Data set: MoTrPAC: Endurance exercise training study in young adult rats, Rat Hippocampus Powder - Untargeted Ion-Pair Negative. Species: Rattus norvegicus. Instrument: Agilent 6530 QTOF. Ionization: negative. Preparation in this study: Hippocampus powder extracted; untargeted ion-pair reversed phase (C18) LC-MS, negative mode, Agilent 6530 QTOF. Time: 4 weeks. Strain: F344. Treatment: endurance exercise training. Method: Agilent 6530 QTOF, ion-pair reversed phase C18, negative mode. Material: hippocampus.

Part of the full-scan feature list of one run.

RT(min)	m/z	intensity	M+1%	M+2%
10.64	686.034	1.7e3	-	-
10.64	685.986	1.5e3	-	-
10.64	877.921	1.3e3	-	-
10.66	708.121	3.2e3	48	28
10.66	793.099	1.9e3	41	-
10.66	771.118	1.6e3	-	-
10.66	847.137	1.0e3	-	-
10.68	665.155	3.4e3	31	-
10.68	854.082	1.1e3	46	-
10.68	645.011	1.0e3	-	-
10.69	533.174	1.4e3	-	-
10.71	521.983	2.6e3	-	-
10.71	910.116	1.9e3	-	-
10.73	1035.172	3.0e3	51	30
10.73	891.109	3.0e3	39	-
10.73	828.113	2.4e3	-	-
10.73	869.125	2.2e3	40	-
10.73	1057.153	2.2e3	-	-
10.73	976.085	1.5e3	35	-
10.73	771.070	1.3e3	-	-
10.73	497.065	9.5e2	-	-
10.73	1061.063	9.5e2	57	-
10.73	870.122	9.5e2	-	-
10.73	463.113	9.2e2	-	-
10.78	621.037	2.5e3	-	-
10.78	1096.582	9.1e2	108	-
10.79	482.961	1.4e3	-	-
10.79	826.013	1.1e3	-	-
10.81	1028.147	3.4e3	-	-
10.81	638.030	2.5e3	-	-
10.81	342.045	2.2e3	-	-
10.81	1050.130	2.1e3	33	-
10.81	729.061	1.9e3	-	-
10.81	432.126	1.8e3	-	-
10.81	1072.110	1.6e3	-	-
10.81	551.198	1.2e3	-	-
10.81	894.007	1.0e3	-	-
10.83	707.077	3.7e3	-	-
10.83	302.052	3.5e3	-	-
10.83	1006.164	3.4e3	-	-
10.83	755.077	2.1e3	-	-
10.83	419.988	1.3e3	-	-
10.83	1170.111	1.2e3	-	-
10.83	865.027	1.1e3	-	-
10.84	827.059	1.4e3	-	-
10.86	893.004	2.9e3	-	-
10.86	1087.136	2.3e3	52	-
10.86	914.986	1.3e3	-	-
10.86	1060.267	9.5e2	36	-
10.88	776.110	1.5e3	43	-
10.89	1056.948	4.0e3	31	-
10.89	612.947	2.8e3	19	-
10.89	788.048	1.5e3	-	-
10.89	587.979	1.3e3	-	-
10.89	1100.908	1.2e3	-	-
10.89	1050.935	1.0e3	-	-
10.89	561.908	9.6e2	-	-
10.89	621.927	8.9e2	-	-
10.91	1078.929	2.8e3	36	14
10.91	634.929	2.0e3	-	-
10.91	719.906	1.4e3	-	-
10.91	739.200	1.2e3	-	-
10.91	1122.893	1.2e3	-	-
10.91	1065.897	1.1e3	-	-
10.91	603.955	1.1e3	-	-
10.93	549.952	2.5e3	-	-
10.94	768.181	1.8e3	-	-
10.94	793.928	1.5e3	-	-
10.94	790.161	1.2e3	38	-
10.94	733.147	9.8e2	31	-
10.94	771.948	8.9e2	-	-
10.96	652.046	2.0e3	-	-
10.96	739.204	1.2e3	-	-
10.96	804.886	1.1e3	-	-
11.06	663.047	1.7e3	-	-
11.09	462.191	9.9e2	-	-
11.19	132.924	2.0e3	-	-
11.19	194.989	1.7e3	-	-
11.19	443.183	1.5e3	-	-
11.23	178.977	2.7e3	-	-
11.23	130.994	1.3e3	-	-
11.23	241.010	1.3e3	-	-
11.24	84.991	2.4e3	-	-
11.24	395.148	1.1e3	-	-
11.24	945.132	8.9e2	-	-
11.26	1146.069	2.9e3	80	37
11.26	1168.050	1.1e3	-	-
11.28	1082.165	2.8e3	67	-
11.28	1127.092	2.2e3	41	54
11.28	1093.660	1.7e3	51	-
11.28	1131.104	1.5e3	43	-
11.28	1153.095	1.0e3	-	-
11.29	838.128	1.9e3	-	-
11.29	115.921	1.7e3	-	-
11.29	1109.125	1.4e3	-	-
11.29	1105.147	1.4e3	-	-
11.29	131.945	1.2e3	-	-
11.29	377.190	1.2e3	-	-
11.29	1153.081	1.1e3	-	-
11.31	112.986	2.0e3	-	-
11.33	100.934	1.3e3	-	-
11.36	999.319	1.5e3	45	-
11.36	908.045	1.2e3	-	-
11.36	1084.298	9.1e2	-	-
11.36	739.174	9.0e2	-	-
11.36	99.926	8.9e2	-	-
11.38	982.022	2.4e3	-	-
11.38	892.070	1.0e3	-	-
11.38	930.025	9.7e2	-	-
11.39	1106.278	1.3e3	42	-
11.39	1015.000	1.1e3	-	-
11.39	889.031	9.5e2	-	-
11.48	830.099	2.8e3	35	27
11.51	59.015	2.5e3	-	-
11.51	226.995	1.7e3	-	-
11.51	401.898	1.3e3	-	-
11.53	372.213	2.4e3	-	-
11.53	339.302	1.6e3	-	-
11.53	882.080	9.2e2	-	-
11.54	366.265	3.7e3	27	-
11.54	399.322	1.9e3	39	-
11.54	910.149	1.6e3	42	-
11.54	402.297	1.5e3	-	-
11.57	612.250	1.7e3	-	-
11.66	477.185	2.4e3	25	-
11.66	116.929	1.1e3	-	-
11.67	168.990	2.0e3	-	-
11.74	825.297	8.9e2	-	-
11.77	131.945	8.9e2	-	-
11.81	741.808	1.7e3	-	-
11.81	357.312	1.6e3	34	-
11.82	259.001	1.6e3	-	-
11.84	485.333	1.4e3	-	-
11.84	953.037	9.4e2	-	-
11.89	339.302	4.0e3	19	-
11.89	911.763	1.8e3	-	-
11.91	401.899	1.2e3	-	-
11.92	244.986	2.2e3	-	-
11.96	509.192	1.2e3	-	-
11.97	343.259	1.2e3	-	-
11.97	276.992	1.2e3	-	-
11.97	509.188	1.1e3	-	-
12.02	996.742	1.6e3	-	-
12.02	1166.698	1.3e3	-	-
12.06	809.600	1.1e3	-	-
12.07	826.786	1.9e3	-	-
12.07	656.831	1.8e3	-	-
12.09	571.855	1.2e3	-	-
12.11	808.598	1.2e3	-	-
12.12	432.272	2.5e3	20	-
12.14	1141.342	2.9e3	67	28
12.14	1163.324	1.9e3	68	-
12.14	836.148	1.2e3	-	-
12.16	1081.719	1.8e3	-	-
12.19	486.876	1.1e3	-	-
12.19	377.191	1.1e3	-	-
12.21	469.029	1.6e3	-	-
12.21	119.035	1.1e3	-	-
12.21	387.026	1.0e3	-	-
12.22	554.008	1.1e3	-	-
12.22	593.017	9.0e2	-	-
12.24	59.015	2.5e3	-	-
12.26	463.012	2.7e3	-	-
12.26	547.990	1.8e3	-	-
12.26	389.241	1.2e3	-	-
12.26	632.967	1.2e3	-	-
12.26	665.964	1.1e3	-	-
12.26	636.010	9.3e2	47	-
12.27	225.927	2.4e3	-	-
12.27	589.980	1.4e3	24	-
12.27	621.007	1.4e3	-	-
12.27	507.974	1.1e3	-	-
12.27	623.974	9.6e2	-	-
12.27	671.982	9.6e2	-	-
12.27	667.625	9.2e2	-	-
12.27	791.023	9.0e2	-	-
12.29	587.002	1.7e3	30	-
12.29	629.993	1.7e3	35	-
12.29	465.987	1.7e3	-	-
12.29	621.001	1.5e3	-	-
12.29	538.999	1.3e3	-	-
12.29	422.998	1.3e3	-	-
12.29	243.900	1.2e3	-	-
12.29	456.996	1.1e3	-	-
12.29	100.934	1.1e3	-	-
12.31	627.018	1.7e3	-	-
12.31	703.006	1.3e3	-	-
12.31	580.987	1.3e3	-	-
12.31	374.992	1.1e3	-	-
12.31	217.003	1.0e3	-	-
12.32	1062.018	2.2e3	-	-
12.32	1051.945	2.0e3	-	-
12.32	957.970	1.6e3	-	-
12.32	545.016	1.6e3	-	-
12.32	965.997	1.4e3	-	-
12.32	430.329	1.4e3	-	-
12.32	498.985	1.3e3	-	-
12.34	381.009	1.5e3	-	-
12.34	505.001	1.4e3	-	-
12.34	310.904	9.1e2	-	-
12.36	587.007	1.8e3	-	-
12.42	730.620	1.1e3	-	-
12.42	1181.372	9.3e2	63	-
12.46	414.260	2.4e3	22	-
12.46	132.924	1.6e3	-	-
12.49	911.474	9.2e2	-	-
12.51	592.952	9.1e2	-	-
12.54	131.946	1.0e3	-	-
12.54	230.985	9.1e2	-	-
12.56	820.769	9.4e2	-	-
12.57	294.983	1.4e3	-	-
12.59	879.387	1.3e3	62	-
12.61	953.036	8.9e2	-	-
12.62	735.792	9.6e2	-	-
12.64	327.197	9.1e2	-	-
12.66	1160.680	1.0e3	-	-
12.71	955.972	9.3e2	-	-
12.72	709.024	1.0e3	-	-
12.72	399.324	9.6e2	-	-
12.74	554.011	1.3e3	-	-
12.74	571.039	1.2e3	-	-
12.76	115.920	1.1e3	-	-
12.76	645.025	9.4e2	-	-
12.77	905.748	9.2e2	-	-
12.79	990.724	1.3e3	-	-
12.79	607.036	1.1e3	-	-
12.79	596.004	9.0e2	-	-
12.81	659.039	1.1e3	-	-
12.81	474.234	9.1e2	-	-
12.82	723.033	1.2e3	-	-
12.86	425.339	1.0e3	-	-
12.86	569.026	9.7e2	-	-
12.87	663.026	1.1e3	-	-
12.87	387.026	1.0e3	-	-
12.87	326.990	9.9e2	-	-
12.87	683.039	9.1e2	-	-
12.87	697.027	9.0e2	-	-
12.89	627.028	1.1e3	-	-
12.89	119.035	9.6e2	-	-
12.89	815.034	9.5e2	-	-
12.91	715.042	1.2e3	-	-
12.91	681.031	1.0e3	-	-
12.92	231.944	1.8e3	-	-
12.92	641.043	1.3e3	60	-
12.92	721.032	9.4e2	-	-
12.94	675.031	1.1e3	-	-
12.96	687.026	1.1e3	-	-
12.96	783.035	1.0e3	-	-
12.96	100.934	9.1e2	-	-
12.97	737.031	1.3e3	-	-
12.97	609.039	1.1e3	-	-
12.99	821.032	1.1e3	-	-
12.99	597.034	1.1e3	-	-
12.99	789.038	1.0e3	-	-
12.99	617.035	1.0e3	-	-
12.99	629.036	9.2e2	-	-
13.01	755.044	1.1e3	-	-
13.01	643.032	1.1e3	-	-
13.01	613.022	1.0e3	-	-
13.01	775.049	1.0e3	-	-
13.01	428.276	9.9e2	-	-
13.01	740.034	9.1e2	-	-
13.01	837.039	8.9e2	-	-
13.02	558.328	2.1e3	-	-
13.02	635.035	1.2e3	-	-
13.02	555.352	1.1e3	-	-
13.02	938.141	9.9e2	-	-
13.02	687.055	9.6e2	-	-
13.04	554.006	1.2e3	-	-
13.04	807.039	1.1e3	-	-
13.04	869.044	9.3e2	-	-
13.06	469.029	1.6e3	-	-
13.06	749.044	1.4e3	-	-
13.06	633.045	1.2e3	-	-
13.06	595.995	9.8e2	-	-
13.07	809.032	1.2e3	-	-
13.07	589.036	1.1e3	-	-
13.07	743.042	1.1e3	-	-
13.07	797.042	1.1e3	-	-
13.07	791.047	1.0e3	-	-
13.07	631.025	9.5e2	-	-
13.07	941.055	9.0e2	-	-
13.09	665.031	1.4e3	-	-
13.09	681.039	1.4e3	-	-
13.09	647.045	9.4e2	-	-
13.11	673.032	1.5e3	-	-
13.11	681.025	1.5e3	-	-
13.11	637.045	1.5e3	-	-
13.11	401.339	1.4e3	-	-
13.11	713.037	1.1e3	-	-
13.12	633.037	1.4e3	-	-
13.12	679.040	1.3e3	-	-
13.12	251.096	1.2e3	-	-
13.12	621.044	1.2e3	-	-
13.12	831.058	9.8e2	-	-
13.12	885.039	9.3e2	-	-
13.12	605.016	8.9e2	-	-
13.14	641.034	1.6e3	-	-
13.14	629.035	1.3e3	-	-
13.14	619.035	1.2e3	-	-
13.14	865.047	1.1e3	-	-
13.14	967.046	1.0e3	-	-
13.15	673.046	1.5e3	47	-
13.15	851.043	1.4e3	-	-
13.15	631.035	1.3e3	-	-
13.15	755.034	1.1e3	-	-
13.15	847.036	1.1e3	-	-
13.15	873.038	1.1e3	-	-
13.17	356.172	2.7e3	-	-
13.17	378.154	2.7e3	-	-
13.17	463.131	1.3e3	-	-
13.17	757.047	1.2e3	-	-
13.17	587.017	1.2e3	-	-
13.17	597.028	1.1e3	-	-
13.17	457.182	1.1e3	-	-
13.17	565.031	1.0e3	-	-
13.17	793.054	9.9e2	-	-
13.19	375.180	2.8e3	-	-
13.19	293.177	2.3e3	-	-
13.19	693.041	1.5e3	-	-
13.19	623.038	1.5e3	-	-
13.19	737.037	1.4e3	-	-
13.19	835.040	1.3e3	-	-
13.19	593.039	1.3e3	-	-
13.19	927.063	1.2e3	-	-
13.19	679.028	1.1e3	-	-
13.19	859.054	1.0e3	-	-
13.19	547.024	1.0e3	-	-
13.19	931.045	1.0e3	-	-
13.20	767.054	1.6e3	-	-
13.20	831.039	1.2e3	-	-
13.20	697.041	1.2e3	-	-
13.22	639.036	1.9e3	-	-
13.22	569.026	1.2e3	-	-
13.22	915.041	1.1e3	79	-
13.24	643.032	1.5e3	-	-
13.24	733.050	1.4e3	-	-
13.24	617.038	1.3e3	-	-
13.24	745.040	1.3e3	-	-
13.24	663.030	1.3e3	-	-
13.24	845.039	1.2e3	-	-
13.24	821.051	1.2e3	-	-
13.24	684.042	9.3e2	-	-
13.24	704.035	9.2e2	-	-
13.25	601.036	1.6e3	-	-
13.25	551.032	1.5e3	-	-
13.25	655.048	1.3e3	-	-
13.25	599.020	1.1e3	-	-
13.25	905.059	1.1e3	-	-
13.25	680.039	9.9e2	-	-
13.25	957.037	9.3e2	-	-
13.25	557.033	9.3e2	-	-
13.27	819.043	1.6e3	-	-
13.27	710.045	1.2e3	-	-
13.27	666.042	1.1e3	-	-
13.27	853.048	1.1e3	-	-
13.27	728.042	9.9e2	-	-
13.29	651.036	1.8e3	-	-
13.29	763.044	1.5e3	-	-
13.29	801.055	1.5e3	-	-
13.29	787.057	1.4e3	-	-
13.29	656.054	1.1e3	-	-
13.29	648.041	1.1e3	-	-
13.29	511.020	1.1e3	-	-
13.29	579.033	1.0e3	-	-
13.29	738.037	1.0e3	-	-
13.29	782.040	9.3e2	-	-
13.29	752.058	8.9e2	-	-
13.30	683.038	1.8e3	-	-
13.30	691.041	1.7e3	-	-
13.30	685.042	1.6e3	-	-
13.30	789.041	1.5e3	-	-
13.30	883.046	1.5e3	-	-
13.30	655.039	1.2e3	-	-
13.30	931.061	1.2e3	-	-
13.30	745.026	1.2e3	68	-
13.30	611.033	1.2e3	-	-
13.30	545.026	1.1e3	-	-
13.30	985.021	1.0e3	-	-
13.30	734.041	9.9e2	-	-
13.30	955.061	9.1e2	-	-
13.32	821.036	1.8e3	-	-
13.32	737.048	1.8e3	-	-
13.32	667.043	1.7e3	-	-
13.32	717.033	1.4e3	-	-
13.32	919.048	1.2e3	-	-
13.32	760.036	1.1e3	-	-
13.32	644.029	8.9e2	-	-
13.34	837.050	2.1e3	-	-
13.34	855.047	1.9e3	-	-
13.34	719.043	1.8e3	-	-
13.34	757.035	1.8e3	-	-
13.34	767.042	1.8e3	-	-
13.34	815.042	1.7e3	-	-
13.34	647.042	1.5e3	-	-
13.34	603.038	1.4e3	-	-
13.34	599.027	1.1e3	-	-
13.34	982.029	1.1e3	-	-
13.35	705.043	1.8e3	-	-
13.35	677.034	1.8e3	63	-
